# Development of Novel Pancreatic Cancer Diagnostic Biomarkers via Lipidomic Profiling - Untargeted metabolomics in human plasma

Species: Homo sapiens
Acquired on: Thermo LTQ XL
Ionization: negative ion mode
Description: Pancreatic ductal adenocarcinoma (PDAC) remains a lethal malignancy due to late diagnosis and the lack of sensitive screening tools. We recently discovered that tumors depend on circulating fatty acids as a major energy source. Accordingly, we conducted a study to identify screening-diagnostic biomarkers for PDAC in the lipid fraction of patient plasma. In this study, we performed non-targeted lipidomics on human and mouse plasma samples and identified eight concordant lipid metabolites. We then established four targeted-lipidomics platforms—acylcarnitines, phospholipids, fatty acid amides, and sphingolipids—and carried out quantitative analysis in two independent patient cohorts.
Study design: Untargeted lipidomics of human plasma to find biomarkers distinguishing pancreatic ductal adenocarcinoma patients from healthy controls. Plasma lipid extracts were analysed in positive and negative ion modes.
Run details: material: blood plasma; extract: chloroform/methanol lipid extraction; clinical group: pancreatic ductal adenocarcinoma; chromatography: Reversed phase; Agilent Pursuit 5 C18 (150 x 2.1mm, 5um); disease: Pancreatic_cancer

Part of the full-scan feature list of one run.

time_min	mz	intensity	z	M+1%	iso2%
0.10	91.0	8.5e5	-	-	-
0.14	169.0	4.7e4	-	-	-
0.16	250.1	8.0e4	-	-	-
0.29	91.0	9.4e5	-	-	-
0.34	91.0	7.0e5	-	-	-
0.37	187.1	6.0e4	-	-	-
0.47	91.0	1.1e6	-	-	-
0.50	89.0	6.8e4	-	-	-
0.63	91.0	7.5e5	-	-	-
0.66	187.1	6.2e4	-	-	-
0.79	91.0	1.7e6	-	-	-
0.79	116.2	7.0e4	-	-	-
0.79	116.2	4.7e4	-	-	-
0.79	147.1	3.6e4	-	-	-
0.87	91.0	3.9e5	-	-	-
0.95	113.0	8.6e5	-	-	-
0.95	181.0	1.8e5	-	-	-
0.95	249.0	1.0e5	-	-	-
0.95	310.9	4.6e4	-	-	-
0.95	316.9	3.6e4	-	-	-
0.96	242.9	1.3e5	-	-	-
1.01	103.0	2.5e5	-	-	-
1.01	164.9	1.3e5	-	-	-
1.04	130.9	7.6e4	-	-	-
1.04	81.0	4.1e5	-	-	-
1.04	154.9	3.0e5	-	-	-
1.04	146.9	1.6e5	-	-	-
1.07	150.9	9.0e5	-	-	-
1.07	152.9	8.3e5	-	-	-
1.07	268.8	5.3e5	-	-	-
1.07	210.8	4.6e5	-	-	-
1.07	208.8	4.1e5	-	-	-
1.07	154.9	2.7e5	-	-	-
1.08	94.9	1.1e6	-	-	-
1.10	246.9	1.2e6	-	-	-
1.10	92.9	9.9e5	-	-	-
1.11	215.0	8.4e6	1	7	-
1.11	217.0	2.7e6	-	-	-
1.11	160.9	4.6e5	-	-	-
1.11	218.9	3.2e5	-	-	-
